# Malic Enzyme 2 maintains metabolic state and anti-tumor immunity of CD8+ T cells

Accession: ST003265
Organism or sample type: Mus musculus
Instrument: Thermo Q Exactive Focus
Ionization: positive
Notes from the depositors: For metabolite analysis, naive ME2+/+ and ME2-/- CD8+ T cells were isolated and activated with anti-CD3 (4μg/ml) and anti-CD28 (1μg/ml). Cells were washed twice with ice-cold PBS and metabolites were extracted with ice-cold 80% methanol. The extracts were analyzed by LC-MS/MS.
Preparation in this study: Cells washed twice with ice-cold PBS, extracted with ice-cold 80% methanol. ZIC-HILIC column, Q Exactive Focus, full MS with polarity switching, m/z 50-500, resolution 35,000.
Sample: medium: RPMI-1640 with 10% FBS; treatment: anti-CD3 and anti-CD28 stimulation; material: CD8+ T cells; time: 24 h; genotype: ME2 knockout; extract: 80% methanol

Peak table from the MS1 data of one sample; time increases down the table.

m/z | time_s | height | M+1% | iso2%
120.011 | 216 | 2.3e5 | - | -
197.988 | 216 | 2.2e5 | - | -
608.386 | 216 | 2.1e5 | 27 | -
648.381 | 216 | 2.0e5 | 28 | -
672.409 | 216 | 1.9e5 | 70 | -
606.370 | 216 | 1.8e5 | 63 | -
188.988 | 216 | 1.8e5 | - | -
314.779 | 216 | 1.7e5 | - | -
258.818 | 216 | 1.7e5 | - | -
701.560 | 216 | 1.7e5 | 43 | -
281.295 | 216 | 1.5e5 | - | -
372.738 | 216 | 1.5e5 | - | -
140.903 | 216 | 1.5e5 | - | -
180.065 | 216 | 1.4e5 | - | -
121.032 | 216 | 1.3e5 | - | -
202.216 | 216 | 1.3e5 | - | -
189.058 | 216 | 1.3e5 | - | -
98.919 | 216 | 1.2e5 | - | -
374.735 | 216 | 1.1e5 | - | -
760.461 | 216 | 1.1e5 | - | -
316.776 | 216 | 1.1e5 | - | -
312.782 | 216 | 1.1e5 | - | -
628.383 | 217 | 2.3e5 | 20 | -
138.906 | 217 | 2.0e5 | - | -
694.423 | 217 | 1.9e5 | 68 | -
652.412 | 217 | 1.6e5 | 37 | -
696.438 | 217 | 1.1e5 | - | -
353.117 | 218 | 3.1e5 | 21 | -
650.396 | 218 | 1.8e5 | - | -
716.435 | 218 | 1.3e5 | 68 | -
156.984 | 220 | 2.3e5 | - | -
524.371 | 226 | 4.9e5 | - | -
496.340 | 227 | 3.1e5 | - | -
104.107 | 252 | 1.4e6 | - | -
243.183 | 253 | 1.4e5 | - | -
246.243 | 256 | 1.6e5 | - | -
156.138 | 256 | 1.3e5 | - | -
724.528 | 262 | 2.3e5 | 50 | -
748.527 | 263 | 1.2e5 | 53 | -
764.522 | 267 | 1.7e5 | - | -
86.096 | 269 | 4.8e5 | - | -
882.600 | 270 | 1.4e5 | 60 | -
741.526 | 270 | 1.0e5 | - | -
886.632 | 271 | 5.7e5 | 49 | 19
766.538 | 271 | 2.1e5 | 49 | -
854.569 | 271 | 1.5e5 | 62 | -
857.588 | 272 | 1.6e5 | - | -
858.600 | 272 | 1.3e6 | 50 | -
884.616 | 272 | 1.1e5 | 56 | -
105.110 | 273 | 1.1e5 | - | -
856.584 | 274 | 2.8e5 | - | -
740.523 | 274 | 2.1e5 | - | -
830.568 | 275 | 5.0e5 | 58 | -
832.585 | 276 | 1.3e6 | 58 | -
860.615 | 276 | 4.8e5 | 56 | -
90.067 | 277 | 1.2e5 | - | -
834.601 | 278 | 2.2e6 | 53 | -
818.606 | 278 | 2.0e5 | 49 | -
820.622 | 279 | 1.2e5 | 73 | -
794.605 | 280 | 1.1e6 | 57 | -
794.570 | 280 | 2.7e5 | - | -
862.632 | 280 | 1.6e5 | 51 | -
822.601 | 280 | 1.2e5 | - | -
86.952 | 281 | 5.5e5 | - | -
792.590 | 281 | 3.8e5 | 48 | -
89.843 | 281 | 3.6e5 | - | -
89.954 | 281 | 1.8e5 | - | -
766.574 | 282 | 1.7e5 | 45 | -
89.619 | 282 | 1.5e5 | - | -
158.096 | 282 | 1.8e5 | - | -
790.573 | 282 | 1.3e5 | - | -
768.590 | 283 | 1.1e6 | 56 | 14
90.067 | 283 | 2.4e5 | - | -
838.629 | 283 | 1.8e5 | 59 | -
189.058 | 283 | 1.1e5 | - | -
782.606 | 283 | 1.1e5 | - | -
804.552 | 284 | 4.2e5 | 52 | -
90.178 | 284 | 1.1e5 | - | -
780.553 | 285 | 1.5e6 | 49 | -
86.952 | 285 | 8.0e5 | - | -
87.064 | 285 | 4.0e5 | - | -
795.572 | 285 | 2.1e5 | - | -
796.619 | 285 | 1.6e5 | 53 | -
792.553 | 285 | 1.2e5 | - | -
184.073 | 285 | 1.1e5 | - | -
796.586 | 286 | 3.1e5 | 53 | -
768.555 | 287 | 5.2e5 | 46 | -
778.538 | 287 | 1.4e5 | 47 | -
813.617 | 290 | 2.0e5 | 34 | -
754.538 | 291 | 8.3e5 | 49 | -
87.176 | 292 | 1.7e5 | - | -
358.368 | 293 | 3.2e5 | - | -
712.529 | 295 | 1.6e5 | 52 | -
772.586 | 295 | 1.6e5 | 48 | -
84.509 | 295 | 1.6e5 | - | -
770.569 | 295 | 1.1e5 | - | -
756.554 | 296 | 8.2e5 | 53 | -
787.604 | 296 | 6.3e5 | 25 | -
84.286 | 296 | 2.3e5 | - | -
744.590 | 296 | 2.3e5 | 41 | -
744.554 | 296 | 1.6e5 | 55 | -
746.570 | 297 | 3.2e5 | - | -
330.337 | 297 | 1.5e5 | - | -
746.605 | 299 | 1.3e5 | 64 | -
747.573 | 300 | 1.4e5 | - | -
730.538 | 301 | 6.4e5 | 45 | -
81.395 | 301 | 1.5e5 | - | -
192.138 | 302 | 1.3e5 | - | -
718.575 | 302 | 1.3e5 | - | -
142.134 | 302 | 1.2e5 | - | -
718.540 | 303 | 2.4e5 | 56 | -
735.574 | 303 | 1.9e5 | 46 | -
704.523 | 305 | 4.2e5 | 44 | -
734.568 | 306 | 3.9e5 | - | -
707.542 | 306 | 3.4e5 | 23 | -
706.539 | 309 | 7.4e5 | - | -
664.528 | 314 | 1.7e5 | 35 | -
678.507 | 316 | 1.6e5 | 57 | -
214.253 | 318 | 1.7e5 | - | -
552.541 | 319 | 1.2e5 | - | -
139.123 | 324 | 1.1e5 | - | -
274.274 | 324 | 2.7e5 | 18 | -
879.545 | 326 | 1.1e5 | - | -
880.065 | 335 | 1.2e5 | - | -
382.441 | 336 | 3.6e5 | 29 | -
104.107 | 342 | 1.8e6 | - | -
908.077 | 344 | 2.3e5 | 29 | -
642.396 | 347 | 1.1e5 | - | -
88.076 | 348 | 7.6e5 | - | -
202.180 | 355 | 5.7e5 | - | -
219.057 | 355 | 3.4e5 | - | -
102.091 | 359 | 1.7e5 | - | -
177.043 | 365 | 2.0e6 | - | -
332.331 | 367 | 2.7e5 | - | -
738.570 | 367 | 1.8e5 | - | -
79.452 | 367 | 4.4e5 | - | -
124.087 | 367 | 4.0e5 | - | -
730.069 | 369 | 1.3e5 | - | -
909.075 | 379 | 1.1e5 | - | -
874.553 | 387 | 1.6e5 | - | -
712.549 | 392 | 1.3e5 | - | -
104.107 | 393 | 1.7e6 | - | -
551.560 | 393 | 2.2e5 | - | -
281.295 | 394 | 1.6e5 | - | -
258.279 | 400 | 1.9e5 | 19 | -
714.546 | 404 | 3.1e5 | - | -
314.544 | 406 | 1.1e5 | - | -
723.531 | 407 | 1.1e5 | - | -
79.230 | 408 | 6.0e5 | - | -
822.069 | 408 | 1.1e5 | - | -
170.081 | 409 | 1.5e6 | - | -
911.406 | 409 | 1.8e5 | - | -
88.076 | 413 | 7.8e5 | - | -
170.081 | 414 | 1.7e6 | - | -
86.060 | 414 | 5.7e5 | - | -
337.051 | 414 | 3.2e5 | - | -
152.071 | 415 | 2.6e5 | - | -
823.068 | 415 | 2.3e5 | - | -
471.557 | 416 | 1.1e5 | - | -
910.740 | 417 | 2.4e5 | - | -
877.546 | 417 | 1.7e5 | - | -
912.072 | 418 | 1.3e5 | - | -
606.561 | 418 | 1.1e5 | - | -
79.230 | 419 | 6.3e5 | - | -
79.452 | 419 | 4.8e5 | - | -
365.550 | 419 | 3.2e5 | - | -
730.069 | 419 | 1.9e5 | - | -
792.572 | 419 | 1.6e5 | - | -
171.084 | 419 | 1.5e5 | - | -
79.008 | 420 | 5.0e5 | - | -
231.251 | 420 | 1.2e5 | - | -
821.736 | 421 | 1.5e5 | - | -
230.248 | 423 | 8.3e5 | - | -
908.743 | 423 | 3.0e5 | - | -
202.180 | 423 | 2.4e5 | - | -
874.576 | 424 | 3.0e5 | - | -
310.550 | 426 | 2.3e5 | - | -
367.547 | 429 | 1.6e5 | - | -
722.534 | 429 | 1.3e5 | - | -
731.400 | 430 | 1.3e5 | - | -
170.081 | 432 | 9.9e5 | - | -
580.559 | 432 | 1.2e5 | - | -
79.230 | 433 | 6.1e5 | - | -
603.066 | 439 | 3.6e5 | - | -
821.070 | 440 | 3.7e5 | - | -
910.075 | 441 | 2.6e5 | - | -
869.081 | 441 | 3.0e5 | - | -
79.230 | 442 | 6.2e5 | - | -
104.107 | 443 | 1.7e6 | - | -
879.066 | 443 | 2.7e5 | - | -
394.049 | 443 | 1.3e5 | - | -
870.579 | 444 | 1.3e5 | - | -
876.573 | 445 | 1.8e5 | - | -
558.051 | 445 | 1.7e5 | - | -
472.555 | 445 | 1.4e5 | - | -
641.064 | 445 | 1.0e5 | - | -
252.069 | 446 | 3.0e5 | 16 | -
553.539 | 446 | 1.9e5 | - | -
358.980 | 446 | 1.1e5 | - | -
909.409 | 447 | 2.8e5 | - | -
416.556 | 447 | 2.7e5 | - | -
873.576 | 448 | 3.5e5 | - | -
358.368 | 448 | 2.4e5 | - | -
793.570 | 448 | 1.9e5 | - | -
906.746 | 448 | 1.3e5 | - | -
715.563 | 449 | 3.0e5 | - | -
443.058 | 449 | 2.1e5 | - | -
732.066 | 449 | 1.4e5 | - | -
871.578 | 450 | 2.2e5 | - | -
740.567 | 450 | 2.1e5 | - | -
389.056 | 450 | 2.0e5 | - | -
104.107 | 451 | 1.6e6 | - | -
100.112 | 451 | 7.2e5 | - | -
782.570 | 451 | 1.3e5 | - | -
820.073 | 451 | 1.1e5 | - | -
330.337 | 452 | 1.1e5 | - | -
871.078 | 453 | 1.2e6 | - | -
553.557 | 453 | 2.7e5 | - | -
283.050 | 454 | 5.6e5 | - | -
819.073 | 454 | 4.1e5 | - | -
875.575 | 454 | 2.6e5 | - | -
717.541 | 454 | 2.3e5 | - | -
907.412 | 454 | 2.2e5 | - | -
791.573 | 454 | 1.3e5 | - | -
557.533 | 455 | 1.6e5 | - | -
363.553 | 455 | 1.6e5 | - | -
800.740 | 455 | 1.1e5 | - | -
165.021 | 455 | 1.1e5 | - | -
876.070 | 457 | 1.3e6 | - | -
870.079 | 457 | 6.8e5 | - | -
274.274 | 457 | 1.8e5 | - | -
741.566 | 457 | 1.5e5 | - | -
578.562 | 457 | 1.1e5 | - | -
554.057 | 458 | 2.2e6 | - | -
703.575 | 458 | 1.2e6 | 44 | 12
701.559 | 458 | 1.2e6 | 46 | -
557.052 | 458 | 3.3e5 | - | -
554.556 | 458 | 2.0e5 | - | -
79.119 | 458 | 1.6e5 | - | -
434.339 | 458 | 1.2e5 | - | -
606.062 | 459 | 8.8e5 | - | -
608.059 | 459 | 6.2e5 | - | -
712.567 | 459 | 4.1e5 | - | -
656.070 | 459 | 3.8e5 | 13 | -
708.074 | 459 | 2.2e5 | - | -
730.734 | 459 | 1.4e5 | - | -
689.559 | 460 | 1.4e5 | 40 | -
713.026 | 460 | 1.1e5 | - | -
312.547 | 461 | 3.4e5 | - | -
802.071 | 461 | 1.1e5 | - | -
872.076 | 461 | 1.8e6 | - | -
342.044 | 461 | 8.1e5 | - | -
419.552 | 461 | 7.8e5 | - | -
79.230 | 461 | 7.0e5 | - | -
872.577 | 461 | 3.2e5 | - | -
554.538 | 461 | 2.6e5 | - | -
326.378 | 461 | 2.2e5 | 30 | -
820.404 | 461 | 2.2e5 | - | -
875.551 | 461 | 2.1e5 | - | -
289.041 | 461 | 2.1e5 | - | -
341.526 | 461 | 1.2e5 | - | -
556.054 | 462 | 7.9e5 | - | -
417.555 | 462 | 5.4e5 | - | -
675.544 | 462 | 4.8e5 | 37 | -
421.549 | 462 | 3.3e5 | - | -
876.548 | 462 | 2.1e5 | - | -
167.093 | 462 | 1.6e5 | - | -
724.014 | 462 | 1.1e5 | - | -
550.063 | 463 | 9.7e5 | - | -
339.048 | 463 | 6.5e5 | - | -
332.331 | 463 | 6.4e5 | 15 | -
878.068 | 463 | 5.6e5 | - | -
368.425 | 463 | 3.1e5 | 30 | -
711.569 | 463 | 2.8e5 | - | -
673.528 | 463 | 2.0e5 | 38 | -
868.082 | 463 | 1.3e5 | - | -
313.545 | 464 | 2.3e5 | - | -
340.394 | 464 | 1.1e5 | - | -
304.300 | 465 | 9.5e5 | 25 | -
607.060 | 465 | 9.5e5 | - | -
445.055 | 465 | 6.4e5 | - | -
611.054 | 465 | 1.4e5 | - | -
710.570 | 466 | 1.6e5 | - | -
818.407 | 466 | 1.2e5 | - | -
713.100 | 466 | 1.1e5 | - | -
874.073 | 467 | 2.1e6 | - | -
395.047 | 467 | 2.2e5 | - | -
284.331 | 467 | 2.1e5 | - | -
819.739 | 467 | 2.1e5 | - | -
298.347 | 467 | 1.6e5 | - | -
555.554 | 467 | 1.5e5 | - | -
822.402 | 467 | 1.5e5 | - | -
412.321 | 467 | 1.4e5 | - | -
312.362 | 467 | 1.3e5 | - | -
444.056 | 468 | 1.4e6 | - | -
499.057 | 468 | 1.1e6 | 10 | 71
718.058 | 468 | 7.3e5 | - | -
102.128 | 468 | 6.3e5 | - | -
391.053 | 468 | 4.8e5 | - | -
625.519 | 468 | 3.4e5 | 46 | -
627.535 | 468 | 2.7e5 | 45 | -
902.575 | 468 | 2.6e5 | 44 | -
817.076 | 468 | 2.1e5 | - | -
904.591 | 468 | 1.8e5 | 64 | -
79.895 | 468 | 1.3e5 | - | -
340.047 | 469 | 1.9e6 | - | -
877.069 | 469 | 8.2e5 | - | -
79.230 | 469 | 7.6e5 | - | -
79.452 | 469 | 5.9e5 | - | -
393.050 | 469 | 5.1e5 | - | -
609.057 | 469 | 4.7e5 | 49 | -
311.548 | 469 | 3.5e5 | - | -
364.551 | 469 | 3.3e5 | - | -
599.504 | 469 | 3.3e5 | 36 | -
495.063 | 469 | 3.1e5 | - | -
78.786 | 469 | 2.9e5 | - | -
366.549 | 469 | 2.8e5 | - | -
739.569 | 469 | 2.5e5 | - | -
552.559 | 469 | 2.5e5 | - | -
716.562 | 469 | 2.0e5 | 61 | -
79.341 | 469 | 1.8e5 | - | -
202.180 | 469 | 1.8e5 | - | -
242.284 | 469 | 1.5e5 | - | -
666.055 | 469 | 1.2e5 | - | -
742.564 | 469 | 1.2e5 | - | -
875.072 | 470 | 1.8e6 | - | -
214.253 | 470 | 1.4e6 | 15 | -
181.037 | 470 | 8.6e5 | - | -
353.145 | 470 | 7.6e5 | 25 | -
658.067 | 470 | 7.3e5 | - | -
450.048 | 470 | 3.8e5 | - | -
555.536 | 470 | 3.2e5 | - | -
79.673 | 470 | 3.1e5 | - | -
344.041 | 470 | 1.9e5 | - | -
285.290 | 470 | 1.5e5 | - | -
877.570 | 470 | 1.4e5 | 63 | -
324.147 | 470 | 1.3e5 | - | -
290.002 | 470 | 1.2e5 | - | -
97.008 | 470 | 1.1e5 | - | -
185.993 | 470 | 1.1e5 | - | -
873.075 | 471 | 2.1e6 | - | -
551.061 | 471 | 1.9e6 | - | -
446.053 | 471 | 1.8e6 | 32 | 60
555.055 | 471 | 1.5e6 | - | -
336.053 | 471 | 1.2e6 | - | -
248.237 | 471 | 8.9e5 | 17 | -
480.345 | 471 | 8.7e5 | 23 | -
578.418 | 471 | 4.1e5 | - | -
600.402 | 471 | 2.8e5 | 42 | -
720.054 | 471 | 2.5e5 | - | -
723.052 | 471 | 2.4e5 | - | -
357.347 | 471 | 1.9e5 | - | -
314.342 | 471 | 1.6e5 | - | -
452.045 | 471 | 1.1e5 | - | -
716.062 | 472 | 1.9e6 | - | -
497.060 | 472 | 8.2e5 | - | -
466.329 | 472 | 4.4e5 | 27 | -
713.566 | 472 | 4.3e5 | - | -
714.565 | 472 | 4.3e5 | - | -
552.403 | 472 | 4.0e5 | - | -
549.064 | 472 | 3.8e5 | - | -
341.045 | 472 | 2.7e5 | - | -
181.999 | 472 | 2.6e5 | - | -
574.388 | 472 | 2.1e5 | - | -
228.268 | 472 | 2.0e5 | - | -
576.402 | 472 | 1.8e5 | - | -
505.048 | 472 | 1.6e5 | - | -
737.572 | 472 | 1.2e5 | - | -
526.293 | 472 | 1.1e5 | - | -
550.387 | 472 | 1.7e6 | 31 | -
707.076 | 472 | 1.4e6 | - | -
572.371 | 472 | 9.9e5 | 33 | -
605.063 | 472 | 9.3e5 | - | -
285.047 | 472 | 9.1e5 | - | -
418.553 | 472 | 8.2e5 | - | -
287.044 | 472 | 6.2e5 | - | -
79.008 | 472 | 6.0e5 | - | -
662.061 | 472 | 5.6e5 | - | -
570.355 | 472 | 5.1e5 | 34 | -
442.059 | 472 | 4.8e5 | - | -
503.051 | 472 | 4.7e5 | - | -
538.387 | 472 | 3.9e5 | - | -
715.544 | 472 | 3.6e5 | - | -
568.340 | 472 | 3.5e5 | 47 | -
183.996 | 472 | 3.1e5 | - | -
502.293 | 472 | 2.4e5 | - | -
422.547 | 472 | 1.6e5 | - | -
878.546 | 472 | 1.4e5 | - | -
183.035 | 472 | 1.2e5 | - | -
548.371 | 473 | 1.5e6 | 38 | -
544.339 | 473 | 1.5e6 | 26 | -
546.355 | 473 | 1.5e6 | 27 | -
329.316 | 473 | 1.2e6 | 17 | -
721.055 | 473 | 9.0e5 | - | -
438.298 | 473 | 7.8e5 | 22 | -
114.066 | 473 | 7.6e5 | - | -
420.550 | 473 | 5.9e5 | - | -
604.065 | 473 | 4.7e5 | - | -
536.371 | 473 | 2.5e5 | - | -
713.547 | 473 | 2.4e5 | - | -
